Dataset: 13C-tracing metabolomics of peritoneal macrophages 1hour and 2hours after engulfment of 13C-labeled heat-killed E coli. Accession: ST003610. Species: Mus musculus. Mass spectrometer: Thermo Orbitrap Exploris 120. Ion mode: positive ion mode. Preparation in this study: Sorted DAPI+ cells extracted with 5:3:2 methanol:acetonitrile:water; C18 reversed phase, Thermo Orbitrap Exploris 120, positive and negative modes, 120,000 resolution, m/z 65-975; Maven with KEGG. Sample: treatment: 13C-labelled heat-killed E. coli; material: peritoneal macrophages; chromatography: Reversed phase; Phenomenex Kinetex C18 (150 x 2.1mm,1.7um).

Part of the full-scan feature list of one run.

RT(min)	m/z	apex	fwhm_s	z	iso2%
2.75	150.128	1.5e6	20	-	-
2.78	110.020	1.7e6	4	-	-
2.79	99.056	1.6e6	3	-	-
2.80	124.087	2.5e6	4	-	-
2.80	537.395	1.4e7	13	1	-
2.80	532.440	3.1e6	11	1	5
2.80	515.413	1.8e6	11	-	-
2.81	184.986	1.3e6	29	-	-
2.81	111.020	4.6e6	4	-	-
2.82	112.018	1.8e6	8	-	-
2.84	83.061	3.1e6	4	-	-
2.84	85.076	3.0e6	3	-	-
2.84	124.087	2.3e6	1	-	-
2.85	111.020	4.1e6	1	-	-
2.89	785.589	1.3e6	34	-	-
2.90	81.045	2.8e6	24	-	-
2.90	99.055	1.6e6	2	-	-
2.90	113.071	1.4e6	4	-	-
2.91	87.092	1.1e6	2	-	-
2.91	111.021	3.8e6	2	-	-
2.92	184.986	1.4e6	11	-	-
2.93	111.020	4.0e6	2	-	-
2.93	144.982	2.0e6	19	-	-
2.93	102.128	1.7e6	11	-	-
2.94	111.020	3.6e6	2	-	-
2.95	83.061	2.7e6	4	-	-
2.95	124.087	2.1e6	4	-	-
2.95	99.055	1.2e6	3	-	-
2.96	784.586	2.7e6	34	-	-
2.98	153.139	1.3e6	8	-	-
3.00	111.020	3.4e6	5	-	-
3.02	83.061	2.8e6	1	1	-
3.02	124.087	2.3e6	1	-	-
3.02	99.056	1.3e6	2	-	-
3.02	113.071	1.1e6	6	-	-
3.03	184.986	1.2e6	2	-	-
3.05	780.552	4.1e6	4	1	-
3.05	806.568	2.2e6	7	1	-
3.05	130.159	2.0e6	17	-	-
3.07	69.045	2.0e6	5	-	-
3.07	102.128	1.7e6	8	-	-
3.09	124.087	1.7e6	3	-	-
3.10	111.020	2.9e6	1	-	-
3.11	112.018	1.2e6	36	-	-
3.11	85.076	2.7e6	5	-	-
3.12	752.559	1.5e6	38	1	14
3.15	81.045	2.4e6	9	-	-
3.15	99.056	1.5e6	8	-	-
3.18	111.020	2.9e6	4	-	-
3.20	102.128	1.7e6	6	-	-
3.22	409.183	1.2e6	2	1	15
3.24	81.045	2.1e6	4	-	-
3.24	99.056	1.2e6	4	1	-
3.25	369.352	3.4e6	10	1	4
3.26	102.128	1.6e6	3	-	-
3.33	102.128	1.7e6	3	-	-
3.33	111.020	2.8e6	9	-	-
3.35	536.166	8.8e6	6	1	28
3.36	69.045	2.2e6	7	-	-
3.36	102.128	1.8e6	3	-	-
3.37	97.076	1.1e6	1	1	-
3.38	124.087	2.6e6	1	1	-
3.38	83.061	2.5e6	2	-	-
3.38	99.056	1.4e6	1	-	-
3.38	113.071	1.1e6	9	1	-
3.38	81.045	2.8e6	2	-	-
3.41	111.020	2.5e6	2	-	-
3.42	85.076	3.1e6	3	-	-
3.43	111.020	2.7e6	2	-	-
3.45	69.045	2.4e6	7	1	-
3.45	459.417	2.2e6	4	-	-
3.46	81.045	2.9e6	4	-	-
3.47	128.118	1.4e6	2	1	-
3.47	87.092	1.2e6	2	-	-
3.47	102.128	2.0e6	7	-	-
3.48	111.020	2.5e6	1	-	-
3.51	111.020	2.5e6	3	-	-
3.51	130.159	2.3e6	14	-	-
3.53	85.076	3.1e6	3	-	-
3.56	99.056	1.4e6	3	1	-
3.56	130.159	2.3e6	4	-	-
3.56	102.128	2.0e6	4	-	-
3.57	111.020	2.7e6	8	-	-
3.60	99.056	1.6e6	3	1	-
3.60	97.076	1.1e6	3	-	-
3.60	128.118	1.1e6	2	1	-
3.65	102.128	1.9e6	4	-	-
3.65	226.951	1.4e6	11	-	-
3.67	102.128	3.8e6	2	-	-
3.67	413.266	1.1e6	2	1	-
3.68	88.112	1.8e6	3	-	-
3.68	90.977	1.5e6	3	-	-
3.69	130.159	5.2e6	3	-	-
3.69	680.481	2.0e6	4	1	10
3.69	371.316	1.6e6	2	1	3
3.69	663.454	1.4e6	5	1	10
3.70	393.298	1.4e7	2	1	3
3.70	685.436	2.1e6	6	1	11
3.70	708.512	2.0e6	3	1	11
3.70	85.076	3.4e6	2	1	-
3.70	81.045	2.7e6	4	-	-
3.70	90.977	2.0e6	1	-	-
3.70	362.926	1.1e6	3	1	-
3.70	130.159	6.9e6	1	1	-
3.70	102.128	6.2e6	2	1	-
3.70	226.951	5.1e6	3	1	1
3.70	144.982	4.5e6	4	1	49
3.70	88.112	3.3e6	2	1	-
3.70	150.128	2.4e6	26	1	-
3.70	74.096	2.3e6	3	1	-
3.70	158.964	1.7e6	4	-	-
3.70	216.923	1.4e6	3	-	-
3.70	122.097	1.3e6	6	1	-
3.70	213.142	1.2e6	33	1	-
3.70	430.914	1.1e6	2	1	-
3.71	69.045	4.9e6	3	1	-
3.71	153.139	2.7e6	5	1	-
3.72	111.020	4.1e6	1	-	-
3.72	760.586	1.8e6	5	1	-
3.72	734.570	1.8e6	5	1	11
3.72	112.018	1.4e6	1	-	-
3.72	90.507	1.8e6	1	-	-
3.73	100.510	4.2e6	1	-	-
3.73	244.181	1.2e6	1	-	-
3.73	143.959	3.1e6	1	-	-
3.73	114.017	2.3e6	1	-	-
3.73	154.990	2.1e6	1	-	-
3.73	156.991	2.1e6	1	-	-
3.74	99.512	2.8e7	1	-	-
3.74	89.507	9.3e6	1	-	-
3.74	223.988	6.8e6	5	1	3
3.74	140.996	4.2e6	3	1	39
3.74	151.035	1.5e6	2	1	16
3.74	145.954	1.3e6	3	-	-
3.74	200.972	1.2e6	5	-	-
3.74	184.986	4.1e7	3	1	40
3.74	139.988	1.8e7	3	1	44
3.74	98.512	1.7e7	1	-	-
3.74	94.045	9.8e6	1	-	-
3.74	82.537	3.8e6	2	-	-
3.74	226.012	2.8e6	3	1	42
3.74	188.979	2.3e6	2	1	27
3.74	73.532	1.5e6	2	-	-
3.74	143.981	1.1e6	3	-	-
3.74	332.916	1.1e6	2	-	-
3.74	181.014	1.1e6	3	-	-
3.74	185.997	1.1e6	4	-	-
3.74	112.517	1.1e6	3	-	-
3.74	112.018	7.6e7	1	1	4
3.74	110.020	5.9e7	1	1	1
3.74	132.531	1.1e7	3	-	-
3.74	91.505	8.3e6	3	-	-
3.74	112.520	7.7e6	3	-	-
3.74	112.518	3.5e6	3	-	-
3.74	143.959	3.2e6	2	-	-
3.74	132.035	3.0e6	3	-	-
3.74	124.087	2.7e6	2	-	-
3.74	101.509	1.6e6	3	-	-
3.74	92.504	1.2e6	2	-	-
3.74	120.026	1.1e6	3	-	-
3.74	95.044	1.1e6	2	-	-
3.74	119.528	1.1e6	4	-	-
3.75	111.020	2.0e8	3	1	6
3.75	98.512	4.0e7	1	-	-
3.75	99.512	3.2e7	3	-	-
3.75	131.534	2.8e7	3	1	6
3.75	90.507	2.4e7	2	-	-
3.75	111.522	1.8e7	3	-	-
3.75	100.510	1.3e7	3	-	-
3.75	207.018	1.3e7	2	1	41
3.75	111.519	4.8e6	3	1	22
3.75	165.991	4.7e6	2	1	41
3.75	161.970	1.2e6	3	-	-
3.75	91.009	1.2e6	3	-	-
3.75	133.033	1.2e6	3	-	-
3.75	112.018	7.9e7	3	1	4
3.75	89.507	5.2e7	1	-	-
3.75	156.991	4.8e6	3	1	37
3.75	109.522	4.8e6	2	-	-
3.75	167.013	4.1e6	2	1	-
3.75	115.964	3.4e6	2	-	-
3.75	125.986	3.3e6	3	-	-
3.75	184.002	2.8e6	3	1	-
3.75	330.916	1.7e6	2	-	-
3.75	289.889	1.7e6	2	-	-
3.75	181.988	1.6e6	2	-	-
3.75	89.008	1.5e6	3	-	-
3.75	117.960	1.3e6	4	-	-
3.75	406.748	1.3e6	3	2	-
3.76	102.034	2.2e7	2	-	-
3.76	90.526	8.2e6	3	-	-
3.76	81.521	7.0e6	2	-	-
3.76	119.014	4.0e6	1	-	-
3.76	122.547	3.8e6	3	-	-
3.76	98.014	2.2e6	2	-	-
3.76	100.014	2.0e6	3	-	-
3.76	102.536	1.7e6	3	-	-
3.76	110.522	1.2e7	2	-	-
3.76	109.023	8.5e6	2	-	-
3.76	118.528	3.1e6	2	-	-
